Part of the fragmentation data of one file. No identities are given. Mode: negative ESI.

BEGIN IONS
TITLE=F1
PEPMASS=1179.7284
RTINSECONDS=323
1179.7284 999
END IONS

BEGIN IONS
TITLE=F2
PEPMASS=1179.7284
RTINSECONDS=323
175.0276 306
176.0354 198
353.1268 341
366.2511 71
384.2617 334
414.2723 41
422.1974 385
682.4877 101
712.4985 762
713.5002 71
756.5248 999
757.5262 98
END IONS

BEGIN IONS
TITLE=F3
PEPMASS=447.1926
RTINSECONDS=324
447.1924 999
END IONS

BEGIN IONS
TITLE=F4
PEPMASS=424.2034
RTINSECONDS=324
175.0275 396
176.0326 487
177.0369 303
178.0405 123
202.0788 97
353.1264 47
354.1299 412
355.1328 999
424.2035 320
END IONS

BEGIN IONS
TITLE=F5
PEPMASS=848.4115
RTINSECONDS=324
88.9881 270
175.0276 822
176.0336 799
177.0374 331
353.1268 567
354.1301 885
355.1328 646
356.1356 193
422.1971 469
423.2007 999
424.2034 951
425.2063 383
712.4989 334
756.5247 323
END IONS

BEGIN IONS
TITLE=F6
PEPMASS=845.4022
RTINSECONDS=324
175.0274 558
176.0352 363
353.1263 837
422.1968 999
423.2001 45
END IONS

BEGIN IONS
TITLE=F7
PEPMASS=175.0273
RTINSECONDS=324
147.0327 69
175.0278 999
END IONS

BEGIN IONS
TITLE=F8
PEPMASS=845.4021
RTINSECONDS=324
175.0276 561
176.0353 359
202.0788 49
353.1265 782
422.1971 999
423.2001 51
END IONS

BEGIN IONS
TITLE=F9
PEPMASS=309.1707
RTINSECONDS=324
309.1704 999
END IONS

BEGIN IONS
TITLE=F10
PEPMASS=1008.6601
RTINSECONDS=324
202.0788 40
207.1391 296
251.1290 999
366.2505 46
384.2615 224
682.4868 85
712.4980 673
713.5005 61
756.5242 808
757.5260 79
1008.6606 353
END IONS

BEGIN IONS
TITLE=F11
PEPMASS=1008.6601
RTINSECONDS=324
202.0788 50
207.1390 332
251.1288 999
252.1322 66
366.2511 48
384.2614 212
682.4868 90
712.4972 631
713.4993 62
756.5231 771
757.5261 85
1008.6597 357
END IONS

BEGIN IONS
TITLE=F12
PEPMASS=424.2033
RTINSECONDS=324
93.9343 55
181.0717 52
202.0788 64
353.1266 65
422.1971 999
424.2033 44
END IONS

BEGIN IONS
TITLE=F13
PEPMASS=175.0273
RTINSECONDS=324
175.0273 999
END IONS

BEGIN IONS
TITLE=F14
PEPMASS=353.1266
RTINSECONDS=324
353.1266 999
END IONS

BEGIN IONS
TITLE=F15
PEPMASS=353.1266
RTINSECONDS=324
147.0329 105
148.0407 153
175.0280 985
176.0357 999
310.0729 67
353.1272 154
END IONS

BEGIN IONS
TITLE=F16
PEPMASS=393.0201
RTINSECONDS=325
393.0201 999
END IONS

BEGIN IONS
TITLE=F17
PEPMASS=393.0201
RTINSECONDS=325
126.9051 844
202.0788 141
349.0295 105
375.0097 374
393.0201 999
END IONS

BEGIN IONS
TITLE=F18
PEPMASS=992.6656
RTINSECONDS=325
207.1391 260
251.1289 999
398.2771 107
696.5032 387
740.5294 434
741.5323 45
992.6658 241
END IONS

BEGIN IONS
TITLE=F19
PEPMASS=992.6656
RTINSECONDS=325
202.0788 64
207.1391 283
251.1290 999
398.2771 94
696.5032 380
740.5292 443
741.5320 47
992.6660 273
END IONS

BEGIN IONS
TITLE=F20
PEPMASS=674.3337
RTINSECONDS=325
674.3337 999
END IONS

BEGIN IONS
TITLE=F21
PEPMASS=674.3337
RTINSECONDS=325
175.0276 579
176.0354 385
202.0788 287
251.1291 428
353.1267 903
422.1973 999
END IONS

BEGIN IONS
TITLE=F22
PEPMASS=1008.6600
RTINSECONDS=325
1008.6605 999
END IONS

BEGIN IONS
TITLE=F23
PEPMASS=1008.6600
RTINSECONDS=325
207.1392 323
251.1291 999
366.2511 49
384.2618 234
682.4880 89
712.4988 677
713.5010 55
756.5250 774
757.5269 68
1008.6616 312
END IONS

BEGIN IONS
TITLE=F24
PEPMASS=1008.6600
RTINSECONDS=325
202.0788 48
207.1391 300
251.1291 999
252.1324 63
366.2509 41
384.2617 179
682.4871 74
712.4976 551
713.5004 52
756.5238 667
757.5261 62
1008.6627 352
END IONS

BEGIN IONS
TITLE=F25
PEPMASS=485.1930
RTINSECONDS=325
422.1972 999
423.2004 279
424.2033 46
485.1930 92
END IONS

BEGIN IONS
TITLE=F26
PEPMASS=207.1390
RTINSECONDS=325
207.1391 999
END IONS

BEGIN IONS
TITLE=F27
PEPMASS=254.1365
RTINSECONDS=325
251.1291 999
252.1322 152
END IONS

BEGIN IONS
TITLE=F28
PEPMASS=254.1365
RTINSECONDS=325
202.0788 28
208.1422 151
209.1449 55
210.1474 248
254.1371 999
END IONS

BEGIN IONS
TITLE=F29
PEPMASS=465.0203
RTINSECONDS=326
126.9052 999
338.1162 156
465.0207 498
END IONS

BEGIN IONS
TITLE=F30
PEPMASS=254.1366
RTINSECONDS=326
202.0788 48
208.1424 167
209.1450 57
210.1476 260
254.1373 999
END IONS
